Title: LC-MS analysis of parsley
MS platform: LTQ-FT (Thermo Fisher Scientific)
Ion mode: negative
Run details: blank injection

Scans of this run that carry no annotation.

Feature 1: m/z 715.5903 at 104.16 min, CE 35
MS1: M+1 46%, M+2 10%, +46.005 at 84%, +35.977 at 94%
| mz | Abund |
| --- | --- |
| 461.360 | 403 |
| 699.614 | 1000 |

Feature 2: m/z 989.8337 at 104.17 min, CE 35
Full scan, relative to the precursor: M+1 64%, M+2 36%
| mz | Abund |
| --- | --- |
| 632.331 | 278 |
| 705.111 | 348 |
| 734.016 | 289 |
| 736.523 | 287 |
| 747.405 | 470 |
| 840.222 | 276 |
| 945.704 | 250 |
| 954.014 | 268 |
| 969.823 | 1000 |
| 971.681 | 412 |

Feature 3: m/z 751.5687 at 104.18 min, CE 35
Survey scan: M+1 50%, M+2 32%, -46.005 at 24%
| mz | Abund |
| --- | --- |
| 683.401 | 281 |
| 690.838 | 277 |
| 691.551 | 262 |
| 693.385 | 205 |
| 707.014 | 253 |
| 707.741 | 243 |
| 715.442 | 940 |
| 730.989 | 342 |
| 732.561 | 525 |
| 733.730 | 1000 |

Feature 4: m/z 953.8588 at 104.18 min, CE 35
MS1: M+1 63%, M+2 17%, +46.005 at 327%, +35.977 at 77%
| mz | Abund |
| --- | --- |
| 699.639 | 258 |
| 700.654 | 696 |
| 938.344 | 146 |
| 939.012 | 1000 |

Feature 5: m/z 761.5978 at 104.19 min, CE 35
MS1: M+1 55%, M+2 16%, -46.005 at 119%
| mz | Abund |
| --- | --- |
| 507.208 | 195 |
| 508.368 | 125 |
| 699.836 | 159 |
| 703.484 | 162 |
| 715.576 | 288 |
| 717.685 | 384 |
| 725.368 | 189 |
| 743.642 | 1000 |
| 745.753 | 143 |
| 746.579 | 177 |

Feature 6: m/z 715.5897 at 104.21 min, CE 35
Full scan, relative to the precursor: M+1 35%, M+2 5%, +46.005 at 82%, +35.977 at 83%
| mz | Abund |
| --- | --- |
| 461.337 | 397 |
| 699.604 | 1000 |

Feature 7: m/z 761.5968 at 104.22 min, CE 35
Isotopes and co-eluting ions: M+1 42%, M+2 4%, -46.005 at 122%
| mz | Abund |
| --- | --- |
| 507.387 | 367 |
| 508.385 | 190 |
| 699.498 | 270 |
| 703.588 | 168 |
| 716.718 | 174 |
| 717.807 | 434 |
| 743.567 | 1000 |
| 744.485 | 210 |
| 745.526 | 230 |
| 746.542 | 241 |

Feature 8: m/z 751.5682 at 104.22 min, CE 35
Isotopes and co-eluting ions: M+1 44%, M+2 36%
| mz | Abund |
| --- | --- |
| 683.421 | 156 |
| 690.730 | 162 |
| 691.625 | 230 |
| 705.554 | 157 |
| 706.792 | 216 |
| 707.546 | 187 |
| 715.572 | 1000 |
| 731.023 | 236 |
| 732.552 | 657 |
| 733.710 | 960 |

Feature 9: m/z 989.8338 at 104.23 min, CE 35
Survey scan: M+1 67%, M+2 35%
| mz | Abund |
| --- | --- |
| 333.140 | 249 |
| 465.675 | 694 |
| 723.508 | 440 |
| 841.252 | 262 |
| 884.228 | 393 |
| 916.011 | 577 |
| 931.878 | 319 |
| 943.746 | 771 |
| 956.037 | 611 |
| 971.650 | 1000 |

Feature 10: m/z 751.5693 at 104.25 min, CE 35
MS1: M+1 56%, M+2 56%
| mz | Abund |
| --- | --- |
| 563.557 | 138 |
| 665.592 | 145 |
| 683.344 | 201 |
| 691.597 | 480 |
| 707.512 | 208 |
| 714.946 | 521 |
| 715.563 | 1000 |
| 730.955 | 164 |
| 732.547 | 621 |
| 733.639 | 934 |

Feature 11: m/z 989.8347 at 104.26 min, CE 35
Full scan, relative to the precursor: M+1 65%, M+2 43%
| mz | Abund |
| --- | --- |
| 562.900 | 457 |
| 716.455 | 208 |
| 737.603 | 304 |
| 791.495 | 521 |
| 799.484 | 359 |
| 803.943 | 414 |
| 886.263 | 210 |
| 909.314 | 208 |
| 947.987 | 304 |
| 974.022 | 1000 |

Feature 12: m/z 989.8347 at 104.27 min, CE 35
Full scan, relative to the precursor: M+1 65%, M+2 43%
| mz | Abund |
| --- | --- |
| 438.384 | 399 |
| 522.430 | 608 |
| 667.356 | 472 |
| 823.463 | 647 |
| 886.725 | 286 |
| 890.980 | 343 |
| 911.118 | 620 |
| 972.248 | 1000 |
| 972.881 | 335 |
| 974.761 | 270 |

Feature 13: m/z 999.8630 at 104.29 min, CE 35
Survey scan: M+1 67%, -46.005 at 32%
| mz | Abund |
| --- | --- |
| 423.511 | 105 |
| 787.839 | 105 |
| 898.570 | 251 |
| 956.065 | 94 |
| 981.287 | 321 |
| 982.119 | 317 |
| 982.725 | 169 |
| 983.772 | 137 |
| 990.008 | 287 |
| 999.856 | 1000 |

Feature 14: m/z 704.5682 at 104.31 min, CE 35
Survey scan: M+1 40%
| mz | Abund |
| --- | --- |
| 448.423 | 133 |
| 449.430 | 409 |
| 450.317 | 366 |
| 659.670 | 630 |
| 660.706 | 388 |
| 668.383 | 173 |
| 685.695 | 971 |
| 686.652 | 1000 |
| 687.620 | 728 |
| 688.585 | 673 |

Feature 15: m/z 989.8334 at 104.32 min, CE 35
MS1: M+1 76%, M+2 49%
| mz | Abund |
| --- | --- |
| 438.338 | 306 |
| 637.154 | 1000 |
| 713.927 | 665 |
| 714.838 | 385 |
| 716.977 | 546 |
| 736.863 | 416 |
| 756.404 | 472 |
| 768.412 | 607 |
| 930.766 | 216 |
| 954.325 | 405 |

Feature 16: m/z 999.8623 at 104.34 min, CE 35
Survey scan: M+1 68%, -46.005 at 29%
| mz | Abund |
| --- | --- |
| 633.307 | 248 |
| 883.784 | 129 |
| 915.494 | 118 |
| 956.081 | 271 |
| 966.187 | 105 |
| 979.160 | 143 |
| 981.460 | 304 |
| 982.534 | 1000 |
| 993.681 | 129 |
| 997.720 | 170 |

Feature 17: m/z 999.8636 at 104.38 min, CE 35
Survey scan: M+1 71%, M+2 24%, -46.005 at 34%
| mz | Abund |
| --- | --- |
| 549.040 | 319 |
| 619.721 | 492 |
| 681.115 | 363 |
| 749.598 | 444 |
| 796.907 | 929 |
| 955.813 | 295 |
| 971.756 | 581 |
| 981.291 | 1000 |
| 982.525 | 337 |
| 983.730 | 487 |

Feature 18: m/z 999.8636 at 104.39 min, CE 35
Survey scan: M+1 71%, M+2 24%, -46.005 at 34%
| mz | Abund |
| --- | --- |
| 614.345 | 277 |
| 631.872 | 174 |
| 780.899 | 211 |
| 782.514 | 185 |
| 858.181 | 170 |
| 956.068 | 211 |
| 958.279 | 197 |
| 980.664 | 580 |
| 982.620 | 1000 |
| 983.267 | 176 |

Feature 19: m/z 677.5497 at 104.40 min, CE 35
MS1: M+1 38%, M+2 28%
| mz | Abund |
| --- | --- |
| 593.017 | 151 |
| 616.046 | 161 |
| 616.727 | 270 |
| 617.820 | 368 |
| 619.669 | 151 |
| 621.381 | 336 |
| 635.563 | 190 |
| 643.242 | 287 |
| 660.806 | 892 |
| 661.663 | 1000 |

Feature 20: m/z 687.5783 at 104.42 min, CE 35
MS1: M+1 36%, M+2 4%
| mz | Abund |
| --- | --- |
| 641.615 | 1000 |

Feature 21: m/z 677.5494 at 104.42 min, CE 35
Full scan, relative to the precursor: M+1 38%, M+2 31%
| mz | Abund |
| --- | --- |
| 593.104 | 521 |
| 612.974 | 1000 |
| 615.676 | 586 |
| 617.621 | 125 |
| 631.569 | 203 |
| 632.713 | 251 |
| 633.774 | 345 |
| 641.632 | 238 |
| 659.091 | 315 |
| 659.719 | 831 |

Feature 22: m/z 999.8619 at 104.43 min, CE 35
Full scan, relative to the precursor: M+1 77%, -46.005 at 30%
| mz | Abund |
| --- | --- |
| 566.963 | 158 |
| 581.159 | 390 |
| 827.399 | 214 |
| 842.433 | 122 |
| 848.718 | 205 |
| 891.762 | 345 |
| 906.393 | 288 |
| 933.399 | 378 |
| 982.647 | 1000 |
| 983.570 | 304 |

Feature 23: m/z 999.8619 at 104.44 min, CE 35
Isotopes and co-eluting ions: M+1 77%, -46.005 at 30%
| mz | Abund |
| --- | --- |
| 545.530 | 169 |
| 618.519 | 307 |
| 717.972 | 262 |
| 761.685 | 133 |
| 811.460 | 549 |
| 945.836 | 188 |
| 957.251 | 284 |
| 965.742 | 171 |
| 983.529 | 1000 |
| 984.129 | 537 |

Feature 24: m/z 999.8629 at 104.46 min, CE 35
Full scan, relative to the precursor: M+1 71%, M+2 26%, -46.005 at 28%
| mz | Abund |
| --- | --- |
| 604.375 | 359 |
| 738.662 | 234 |
| 774.518 | 281 |
| 859.687 | 235 |
| 897.052 | 269 |
| 898.196 | 519 |
| 903.041 | 227 |
| 956.869 | 387 |
| 981.906 | 304 |
| 983.457 | 1000 |

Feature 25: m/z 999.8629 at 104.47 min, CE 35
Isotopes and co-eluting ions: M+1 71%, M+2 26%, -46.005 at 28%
| mz | Abund |
| --- | --- |
| 737.465 | 470 |
| 806.111 | 289 |
| 890.030 | 297 |
| 897.691 | 385 |
| 914.055 | 733 |
| 943.646 | 415 |
| 958.089 | 270 |
| 959.620 | 265 |
| 967.725 | 436 |
| 983.810 | 1000 |

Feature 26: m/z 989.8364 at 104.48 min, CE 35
| mz | Abund |
| --- | --- |
| 443.027 | 915 |
| 721.641 | 855 |
| 725.477 | 771 |
| 789.738 | 575 |
| 912.879 | 480 |
| 914.574 | 1000 |
| 946.600 | 659 |
| 947.518 | 574 |
| 971.097 | 511 |
| 972.595 | 742 |

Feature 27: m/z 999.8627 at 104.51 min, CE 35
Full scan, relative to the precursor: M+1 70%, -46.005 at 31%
| mz | Abund |
| --- | --- |
| 345.251 | 124 |
| 432.525 | 98 |
| 755.464 | 145 |
| 781.608 | 180 |
| 822.542 | 102 |
| 851.445 | 139 |
| 941.860 | 123 |
| 943.503 | 102 |
| 959.942 | 136 |
| 983.736 | 1000 |

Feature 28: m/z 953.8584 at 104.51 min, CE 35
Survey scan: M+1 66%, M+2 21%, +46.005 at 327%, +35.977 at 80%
| mz | Abund |
| --- | --- |
| 699.605 | 920 |
| 937.761 | 1000 |

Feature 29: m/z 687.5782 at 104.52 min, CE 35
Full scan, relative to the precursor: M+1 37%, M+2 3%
| mz | Abund |
| --- | --- |
| 604.959 | 165 |
| 621.683 | 152 |
| 627.611 | 260 |
| 629.495 | 188 |
| 642.767 | 186 |
| 643.667 | 699 |
| 645.598 | 1000 |
| 653.266 | 175 |
| 671.655 | 561 |
| 673.015 | 105 |

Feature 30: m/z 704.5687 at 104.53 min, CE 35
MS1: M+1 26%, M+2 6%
| mz | Abund |
| --- | --- |
| 448.293 | 119 |
| 449.264 | 348 |
| 450.327 | 194 |
| 659.687 | 553 |
| 660.684 | 470 |
| 685.623 | 1000 |
| 686.628 | 680 |
| 687.478 | 440 |
| 688.565 | 401 |
| 689.608 | 197 |

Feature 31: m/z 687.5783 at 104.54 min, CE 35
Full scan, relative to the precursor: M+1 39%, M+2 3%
| mz | Abund |
| --- | --- |
| 589.381 | 129 |
| 617.796 | 126 |
| 624.937 | 129 |
| 627.645 | 99 |
| 629.356 | 198 |
| 643.147 | 243 |
| 643.855 | 865 |
| 645.586 | 522 |
| 670.757 | 135 |
| 671.622 | 1000 |

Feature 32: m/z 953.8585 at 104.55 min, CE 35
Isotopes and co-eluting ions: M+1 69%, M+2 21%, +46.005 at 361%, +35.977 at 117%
| mz | Abund |
| --- | --- |
| 699.589 | 901 |
| 937.769 | 1000 |

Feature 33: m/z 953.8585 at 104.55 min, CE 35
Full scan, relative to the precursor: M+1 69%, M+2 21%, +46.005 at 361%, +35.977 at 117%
| mz | Abund |
| --- | --- |
| 699.932 | 401 |
| 700.648 | 821 |
| 938.224 | 114 |
| 938.932 | 1000 |

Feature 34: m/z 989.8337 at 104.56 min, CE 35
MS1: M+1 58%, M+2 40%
| mz | Abund |
| --- | --- |
| 623.758 | 465 |
| 693.894 | 611 |
| 723.569 | 608 |
| 836.141 | 1000 |
| 850.849 | 723 |
| 861.606 | 695 |
| 917.877 | 488 |
| 933.621 | 370 |
| 934.863 | 751 |
| 945.838 | 395 |

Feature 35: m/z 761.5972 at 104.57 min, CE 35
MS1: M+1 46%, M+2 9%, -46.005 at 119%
| mz | Abund |
| --- | --- |
| 507.381 | 102 |
| 700.612 | 265 |
| 716.628 | 99 |
| 717.605 | 194 |
| 718.668 | 337 |
| 742.992 | 319 |
| 744.013 | 1000 |
| 744.866 | 505 |
| 746.536 | 153 |
| 747.453 | 96 |

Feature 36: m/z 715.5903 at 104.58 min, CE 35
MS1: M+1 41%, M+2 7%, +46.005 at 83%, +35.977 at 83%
| mz | Abund |
| --- | --- |
| 461.331 | 450 |
| 699.548 | 1000 |

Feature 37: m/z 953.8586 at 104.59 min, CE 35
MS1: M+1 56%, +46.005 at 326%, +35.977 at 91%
| mz | Abund |
| --- | --- |
| 699.594 | 770 |
| 937.828 | 1000 |

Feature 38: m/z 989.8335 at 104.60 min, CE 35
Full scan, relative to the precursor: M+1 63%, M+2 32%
| mz | Abund |
| --- | --- |
| 581.546 | 292 |
| 589.834 | 197 |
| 793.829 | 284 |
| 817.792 | 667 |
| 867.173 | 445 |
| 903.823 | 209 |
| 929.623 | 295 |
| 945.874 | 576 |
| 953.615 | 248 |
| 971.858 | 1000 |

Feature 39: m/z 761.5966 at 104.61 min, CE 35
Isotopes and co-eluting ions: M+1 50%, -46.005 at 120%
| mz | Abund |
| --- | --- |
| 507.291 | 303 |
| 699.725 | 353 |
| 701.679 | 212 |
| 715.595 | 313 |
| 717.127 | 257 |
| 717.896 | 463 |
| 743.638 | 1000 |
| 744.553 | 243 |
| 745.534 | 346 |
| 746.617 | 255 |

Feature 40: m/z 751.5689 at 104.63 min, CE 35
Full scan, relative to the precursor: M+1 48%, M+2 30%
| mz | Abund |
| --- | --- |
| 683.317 | 203 |
| 691.556 | 299 |
| 692.688 | 129 |
| 693.590 | 159 |
| 705.879 | 162 |
| 707.409 | 348 |
| 715.424 | 833 |
| 730.933 | 189 |
| 732.655 | 523 |
| 733.674 | 1000 |

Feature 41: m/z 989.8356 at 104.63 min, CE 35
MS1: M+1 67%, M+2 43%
| mz | Abund |
| --- | --- |
| 673.671 | 267 |
| 723.686 | 1000 |
| 770.935 | 858 |
| 909.898 | 782 |
| 929.829 | 328 |
| 945.821 | 646 |
| 954.029 | 648 |
| 971.263 | 878 |
| 972.930 | 246 |

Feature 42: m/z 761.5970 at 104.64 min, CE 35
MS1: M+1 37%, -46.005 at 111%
| mz | Abund |
| --- | --- |
| 507.290 | 319 |
| 699.672 | 173 |
| 703.517 | 150 |
| 715.771 | 148 |
| 716.812 | 164 |
| 717.640 | 234 |
| 725.539 | 188 |
| 743.520 | 1000 |
| 744.522 | 160 |
| 746.598 | 275 |

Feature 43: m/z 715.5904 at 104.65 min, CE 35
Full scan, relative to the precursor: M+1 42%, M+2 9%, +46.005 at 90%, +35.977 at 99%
| mz | Abund |
| --- | --- |
| 461.361 | 423 |
| 699.567 | 1000 |

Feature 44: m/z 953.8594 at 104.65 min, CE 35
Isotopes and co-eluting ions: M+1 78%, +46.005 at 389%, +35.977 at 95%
| mz | Abund |
| --- | --- |
| 699.805 | 249 |
| 700.619 | 635 |
| 938.270 | 189 |
| 938.888 | 1000 |

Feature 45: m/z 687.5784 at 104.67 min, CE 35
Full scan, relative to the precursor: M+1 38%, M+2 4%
| mz | Abund |
| --- | --- |
| 620.577 | 61 |
| 641.570 | 167 |
| 642.677 | 1000 |
| 643.762 | 87 |
| 644.574 | 90 |
| 652.555 | 51 |
| 669.501 | 46 |
| 670.335 | 97 |
| 671.867 | 82 |
| 672.560 | 71 |

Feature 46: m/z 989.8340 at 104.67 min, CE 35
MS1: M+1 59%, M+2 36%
| mz | Abund |
| --- | --- |
| 381.309 | 385 |
| 745.596 | 444 |
| 785.257 | 655 |
| 841.686 | 713 |
| 861.247 | 271 |
| 872.809 | 665 |
| 930.965 | 555 |
| 946.211 | 379 |
| 972.040 | 423 |
| 973.680 | 1000 |

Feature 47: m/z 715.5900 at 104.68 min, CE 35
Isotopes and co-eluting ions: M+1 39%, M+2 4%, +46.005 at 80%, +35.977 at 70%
| mz | Abund |
| --- | --- |
| 461.365 | 443 |
| 699.624 | 1000 |

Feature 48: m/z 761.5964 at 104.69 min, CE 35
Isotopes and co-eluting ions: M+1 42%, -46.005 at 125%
| mz | Abund |
| --- | --- |
| 507.270 | 273 |
| 699.745 | 346 |
| 701.309 | 141 |
| 703.865 | 135 |
| 715.198 | 194 |
| 717.765 | 195 |
| 725.357 | 175 |
| 743.661 | 1000 |
| 745.476 | 192 |
| 746.541 | 188 |

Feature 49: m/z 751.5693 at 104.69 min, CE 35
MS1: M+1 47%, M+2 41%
| mz | Abund |
| --- | --- |
| 690.760 | 223 |
| 691.725 | 299 |
| 692.884 | 210 |
| 706.819 | 206 |
| 707.689 | 277 |
| 714.861 | 205 |
| 715.550 | 1000 |
| 731.017 | 192 |
| 732.904 | 843 |
| 733.727 | 579 |

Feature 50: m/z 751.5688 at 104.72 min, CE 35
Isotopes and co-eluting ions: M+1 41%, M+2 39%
| mz | Abund |
| --- | --- |
| 663.489 | 133 |
| 683.299 | 389 |
| 689.724 | 125 |
| 691.034 | 155 |
| 691.693 | 243 |
| 706.793 | 163 |
| 715.441 | 1000 |
| 731.066 | 158 |
| 732.638 | 600 |
| 733.737 | 971 |

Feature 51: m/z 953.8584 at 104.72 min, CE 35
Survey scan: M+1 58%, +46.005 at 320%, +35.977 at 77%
| mz | Abund |
| --- | --- |
| 699.557 | 207 |
| 700.580 | 621 |
| 938.787 | 1000 |

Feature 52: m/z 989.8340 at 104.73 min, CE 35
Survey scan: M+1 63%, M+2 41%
| mz | Abund |
| --- | --- |
| 543.642 | 562 |
| 549.661 | 868 |
| 550.413 | 644 |
| 597.267 | 639 |
| 821.842 | 561 |
| 927.074 | 534 |
| 933.474 | 672 |
| 973.746 | 916 |
| 974.824 | 477 |
| 977.660 | 1000 |

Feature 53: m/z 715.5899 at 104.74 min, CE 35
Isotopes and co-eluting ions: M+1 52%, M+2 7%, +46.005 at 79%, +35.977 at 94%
| mz | Abund |
| --- | --- |
| 461.392 | 481 |
| 462.454 | 280 |
| 699.626 | 740 |
| 700.665 | 1000 |

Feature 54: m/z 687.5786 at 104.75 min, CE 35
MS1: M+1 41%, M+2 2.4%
| mz | Abund |
| --- | --- |
| 641.626 | 1000 |
| 669.636 | 42 |

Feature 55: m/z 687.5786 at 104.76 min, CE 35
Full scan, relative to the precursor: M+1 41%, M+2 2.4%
| mz | Abund |
| --- | --- |
| 453.108 | 62 |
| 540.692 | 61 |
| 620.434 | 48 |
| 628.734 | 47 |
| 641.964 | 251 |
| 642.633 | 1000 |
| 644.547 | 117 |
| 670.357 | 271 |
| 671.651 | 182 |
| 672.632 | 253 |

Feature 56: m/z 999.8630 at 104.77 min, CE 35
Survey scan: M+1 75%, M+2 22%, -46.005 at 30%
| mz | Abund |
| --- | --- |
| 447.544 | 333 |
| 702.707 | 590 |
| 740.417 | 87 |
| 746.550 | 86 |
| 819.393 | 258 |
| 853.912 | 231 |
| 925.871 | 685 |
| 956.722 | 122 |
| 981.845 | 1000 |
| 982.983 | 241 |

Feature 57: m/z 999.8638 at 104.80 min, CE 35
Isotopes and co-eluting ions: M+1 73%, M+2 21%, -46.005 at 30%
| mz | Abund |
| --- | --- |
| 399.199 | 388 |
| 415.423 | 243 |
| 518.149 | 308 |
| 728.327 | 151 |
| 785.584 | 181 |
| 897.478 | 462 |
| 939.655 | 221 |
| 955.550 | 271 |
| 956.256 | 252 |
| 982.240 | 1000 |

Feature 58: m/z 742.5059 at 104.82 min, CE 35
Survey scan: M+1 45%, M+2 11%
| mz | Abund |
| --- | --- |
| 412.355 | 1000 |
| 723.492 | 44 |
| 724.600 | 145 |

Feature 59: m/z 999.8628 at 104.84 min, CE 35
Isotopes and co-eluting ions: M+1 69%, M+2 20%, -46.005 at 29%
| mz | Abund |
| --- | --- |
| 495.755 | 68 |
| 513.413 | 222 |
| 815.254 | 98 |
| 885.664 | 650 |
| 960.703 | 75 |
| 980.051 | 205 |
| 981.494 | 1000 |
| 982.499 | 293 |

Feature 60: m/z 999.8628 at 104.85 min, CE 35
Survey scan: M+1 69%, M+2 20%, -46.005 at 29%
| mz | Abund |
| --- | --- |
| 407.700 | 283 |
| 512.502 | 167 |
| 896.672 | 107 |
| 938.435 | 559 |
| 956.635 | 180 |
| 965.805 | 115 |
| 980.489 | 115 |
| 982.752 | 1000 |
| 983.709 | 96 |
| 990.696 | 129 |

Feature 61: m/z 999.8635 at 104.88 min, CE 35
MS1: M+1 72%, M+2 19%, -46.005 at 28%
| mz | Abund |
| --- | --- |
| 632.853 | 244 |
| 650.567 | 207 |
| 662.536 | 488 |
| 756.092 | 159 |
| 815.595 | 183 |
| 888.807 | 161 |
| 942.671 | 159 |
| 957.054 | 409 |
| 981.233 | 192 |
| 983.041 | 1000 |

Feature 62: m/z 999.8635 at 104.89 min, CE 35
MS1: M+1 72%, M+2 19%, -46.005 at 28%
| mz | Abund |
| --- | --- |
| 775.694 | 464 |
| 900.217 | 605 |
| 913.739 | 694 |
| 928.250 | 343 |
| 949.756 | 522 |
| 955.747 | 468 |
| 958.303 | 998 |
| 966.837 | 496 |
| 981.846 | 674 |
| 983.805 | 1000 |

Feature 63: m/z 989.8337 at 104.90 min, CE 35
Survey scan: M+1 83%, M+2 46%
| mz | Abund |
| --- | --- |
| 441.359 | 507 |
| 497.392 | 749 |
| 507.342 | 384 |
| 593.935 | 658 |
| 722.990 | 318 |
| 910.884 | 1000 |
| 920.270 | 350 |
| 949.804 | 529 |
| 972.763 | 664 |

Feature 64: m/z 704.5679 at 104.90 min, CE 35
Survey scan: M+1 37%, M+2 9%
| mz | Abund |
| --- | --- |
| 448.323 | 116 |
| 449.368 | 179 |
| 450.420 | 193 |
| 641.872 | 92 |
| 659.722 | 731 |
| 660.638 | 521 |
| 685.750 | 1000 |
| 686.648 | 721 |
| 687.532 | 836 |
| 688.595 | 579 |

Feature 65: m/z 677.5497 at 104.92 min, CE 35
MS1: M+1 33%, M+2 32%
| mz | Abund |
| --- | --- |
| 593.037 | 336 |
| 613.027 | 713 |
| 615.185 | 187 |
| 615.793 | 519 |
| 631.653 | 240 |
| 632.830 | 271 |
| 633.636 | 448 |
| 641.720 | 202 |
| 659.151 | 559 |
| 659.845 | 1000 |

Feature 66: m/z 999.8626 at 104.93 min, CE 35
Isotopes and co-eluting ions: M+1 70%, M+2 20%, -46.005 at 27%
| mz | Abund |
| --- | --- |
| 400.445 | 252 |
| 652.729 | 178 |
| 722.280 | 205 |
| 931.587 | 185 |
| 956.844 | 291 |
| 960.847 | 252 |
| 980.856 | 237 |
| 982.265 | 297 |
| 983.230 | 1000 |
| 984.453 | 474 |

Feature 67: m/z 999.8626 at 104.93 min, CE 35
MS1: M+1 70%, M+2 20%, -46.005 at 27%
| mz | Abund |
| --- | --- |
| 611.905 | 277 |
| 617.707 | 275 |
| 649.917 | 346 |
| 881.991 | 354 |
| 900.148 | 366 |
| 941.628 | 327 |
| 958.184 | 437 |
| 977.947 | 366 |
| 983.116 | 536 |
| 984.045 | 1000 |

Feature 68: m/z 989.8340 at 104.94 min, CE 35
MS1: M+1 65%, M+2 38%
| mz | Abund |
| --- | --- |
| 793.573 | 1000 |
| 806.926 | 499 |
| 876.433 | 524 |
| 887.674 | 649 |
| 931.024 | 375 |
| 947.514 | 623 |
| 963.615 | 549 |
| 971.204 | 797 |
| 972.753 | 940 |
| 980.466 | 300 |

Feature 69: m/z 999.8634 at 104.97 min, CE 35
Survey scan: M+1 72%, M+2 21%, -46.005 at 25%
| mz | Abund |
| --- | --- |
| 543.647 | 242 |
| 633.563 | 285 |
| 715.886 | 350 |
| 858.022 | 305 |
| 869.812 | 403 |
| 911.858 | 327 |
| 915.436 | 350 |
| 939.429 | 269 |
| 983.850 | 1000 |
| 984.483 | 264 |

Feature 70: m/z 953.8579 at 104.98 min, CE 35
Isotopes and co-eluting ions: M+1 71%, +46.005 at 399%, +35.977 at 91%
| mz | Abund |
| --- | --- |
| 699.676 | 915 |
| 937.793 | 1000 |

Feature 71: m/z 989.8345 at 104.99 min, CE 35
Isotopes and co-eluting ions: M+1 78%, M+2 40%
| mz | Abund |
| --- | --- |
| 554.527 | 370 |
| 693.265 | 227 |
| 790.555 | 198 |
| 848.195 | 398 |
| 869.440 | 1000 |
| 880.592 | 329 |
| 896.352 | 250 |
| 932.835 | 400 |
| 955.153 | 183 |
| 972.015 | 569 |

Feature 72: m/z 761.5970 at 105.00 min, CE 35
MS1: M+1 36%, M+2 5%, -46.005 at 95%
| mz | Abund |
| --- | --- |
| 507.376 | 164 |
| 508.249 | 165 |
| 703.767 | 225 |
| 715.555 | 149 |
| 717.175 | 263 |
| 717.930 | 192 |
| 725.478 | 174 |
| 743.656 | 1000 |
| 745.644 | 201 |
| 746.605 | 177 |

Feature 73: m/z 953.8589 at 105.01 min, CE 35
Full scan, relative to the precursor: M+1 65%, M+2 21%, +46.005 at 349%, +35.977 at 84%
| mz | Abund |
| --- | --- |
| 699.664 | 784 |
| 937.824 | 1000 |

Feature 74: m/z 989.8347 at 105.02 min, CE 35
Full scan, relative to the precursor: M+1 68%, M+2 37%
| mz | Abund |
| --- | --- |
| 283.113 | 312 |
| 433.672 | 339 |
| 457.715 | 233 |
| 531.456 | 304 |
| 715.934 | 166 |
| 906.167 | 160 |
| 931.059 | 192 |
| 962.792 | 379 |
| 972.777 | 479 |
| 973.626 | 1000 |

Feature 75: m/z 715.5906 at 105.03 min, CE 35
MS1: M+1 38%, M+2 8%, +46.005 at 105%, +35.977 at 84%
| mz | Abund |
| --- | --- |
| 461.448 | 406 |
| 699.633 | 1000 |

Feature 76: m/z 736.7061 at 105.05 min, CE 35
| mz | Abund |
| --- | --- |
| 588.524 | 215 |
| 590.579 | 122 |
| 591.326 | 1000 |
| 594.265 | 240 |
| 646.096 | 107 |
| 678.044 | 183 |
| 691.021 | 180 |
| 691.998 | 303 |
| 692.739 | 220 |
| 718.454 | 252 |

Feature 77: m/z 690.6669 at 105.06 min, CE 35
| mz | Abund |
| --- | --- |
| 348.054 | 287 |
| 616.141 | 285 |
| 618.951 | 360 |
| 630.087 | 234 |
| 642.557 | 232 |
| 643.255 | 383 |
| 644.383 | 713 |
| 646.785 | 668 |
| 647.469 | 284 |
| 667.955 | 1000 |

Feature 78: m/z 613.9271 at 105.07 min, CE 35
| mz | Abund |
| --- | --- |
| 500.233 | 507 |
| 539.773 | 811 |
| 542.440 | 289 |
| 567.303 | 856 |
| 568.989 | 1000 |
| 569.978 | 738 |
| 577.766 | 364 |
| 581.081 | 273 |
| 596.695 | 631 |
| 598.361 | 274 |

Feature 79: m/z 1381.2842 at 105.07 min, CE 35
| mz | Abund |
| --- | --- |
| 1233.241 | 960 |
| 1235.165 | 900 |
| 1335.038 | 1000 |

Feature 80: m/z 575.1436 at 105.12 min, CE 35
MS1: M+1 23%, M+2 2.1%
| mz | Abund |
| --- | --- |
| 501.122 | 135 |
| 502.140 | 76 |
| 519.125 | 48 |
| 531.083 | 1000 |
| 532.076 | 338 |

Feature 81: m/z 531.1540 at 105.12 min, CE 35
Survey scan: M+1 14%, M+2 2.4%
| mz | Abund |
| --- | --- |
| 457.170 | 415 |
| 475.123 | 135 |
| 487.200 | 86 |
| 501.026 | 1000 |
| 519.062 | 334 |

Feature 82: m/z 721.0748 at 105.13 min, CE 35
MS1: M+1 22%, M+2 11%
| mz | Abund |
| --- | --- |
| 531.049 | 51 |
| 575.052 | 520 |
| 602.901 | 106 |
| 646.891 | 977 |
| 676.083 | 173 |
| 676.980 | 1000 |

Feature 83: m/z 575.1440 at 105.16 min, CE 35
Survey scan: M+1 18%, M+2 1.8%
| mz | Abund |
| --- | --- |
| 429.148 | 102 |
| 457.158 | 42 |
| 501.148 | 188 |
| 519.088 | 59 |
| 530.348 | 143 |
| 531.098 | 1000 |

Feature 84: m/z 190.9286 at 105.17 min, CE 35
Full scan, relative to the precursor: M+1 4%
| mz | Abund |
| --- | --- |
| 100.977 | 60 |
| 102.998 | 1000 |
| 145.075 | 50 |
| 162.851 | 99 |

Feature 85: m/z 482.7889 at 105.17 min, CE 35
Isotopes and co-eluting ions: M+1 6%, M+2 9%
| mz | Abund |
| --- | --- |
| 190.960 | 56 |
| 292.936 | 48 |
| 336.860 | 1000 |
| 438.824 | 148 |

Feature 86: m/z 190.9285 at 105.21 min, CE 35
| mz | Abund |
| --- | --- |
| 146.958 | 1000 |

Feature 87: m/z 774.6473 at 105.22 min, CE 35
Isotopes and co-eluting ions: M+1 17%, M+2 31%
| mz | Abund |
| --- | --- |
| 336.741 | 91 |
| 628.476 | 1000 |
| 684.682 | 45 |
| 728.529 | 41 |
| 730.312 | 51 |

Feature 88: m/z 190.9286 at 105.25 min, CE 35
| mz | Abund |
| --- | --- |
| 146.939 | 1000 |

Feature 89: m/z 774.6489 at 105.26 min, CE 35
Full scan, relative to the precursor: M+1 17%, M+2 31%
| mz | Abund |
| --- | --- |
| 336.838 | 150 |
| 628.404 | 1000 |
| 684.541 | 49 |
| 730.576 | 88 |
| 756.661 | 62 |

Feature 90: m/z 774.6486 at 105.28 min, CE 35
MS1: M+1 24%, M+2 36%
| mz | Abund |
| --- | --- |
| 336.831 | 152 |
| 482.576 | 355 |
| 626.628 | 45 |
| 628.424 | 1000 |
| 730.169 | 62 |

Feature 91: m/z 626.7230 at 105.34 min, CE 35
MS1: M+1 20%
| mz | Abund |
| --- | --- |
| 334.785 | 148 |
| 336.833 | 175 |
| 480.490 | 1000 |
| 535.905 | 72 |
| 536.714 | 256 |
| 552.796 | 225 |
| 570.580 | 117 |
| 580.835 | 52 |
| 582.569 | 237 |
| 608.491 | 91 |

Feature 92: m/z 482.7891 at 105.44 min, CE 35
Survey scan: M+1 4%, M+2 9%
| mz | Abund |
| --- | --- |
| 336.762 | 479 |
| 338.168 | 83 |
| 338.856 | 1000 |
| 396.804 | 121 |
| 438.951 | 137 |
| 440.342 | 90 |
| 440.951 | 288 |
| 457.750 | 104 |
| 466.837 | 198 |
| 475.291 | 130 |

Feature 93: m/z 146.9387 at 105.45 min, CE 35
| mz | Abund |
| --- | --- |
| 102.927 | 1000 |

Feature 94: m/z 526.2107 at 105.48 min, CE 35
| mz | Abund |
| --- | --- |
| 435.849 | 760 |
| 436.879 | 259 |
| 482.690 | 701 |
| 488.952 | 302 |
| 497.863 | 273 |
| 498.779 | 536 |
| 499.670 | 290 |
| 504.549 | 287 |
| 507.657 | 1000 |
| 508.580 | 396 |

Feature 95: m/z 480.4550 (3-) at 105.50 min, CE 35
| mz | Abund |
| --- | --- |
| 408.328 | 156 |
| 434.841 | 162 |
| 435.867 | 1000 |
| 436.809 | 587 |
| 440.062 | 379 |
| 451.300 | 247 |
| 452.662 | 255 |
| 461.699 | 409 |
| 462.900 | 324 |
| 471.471 | 308 |

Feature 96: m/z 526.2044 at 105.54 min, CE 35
| mz | Abund |
| --- | --- |
| 238.961 | 178 |
| 435.678 | 132 |
| 482.842 | 1000 |
| 503.675 | 109 |
| 504.733 | 405 |
| 507.566 | 840 |
| 508.309 | 979 |
| 517.930 | 365 |

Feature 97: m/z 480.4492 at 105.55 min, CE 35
| mz | Abund |
| --- | --- |
| 407.944 | 274 |
| 449.560 | 176 |
| 459.705 | 1000 |
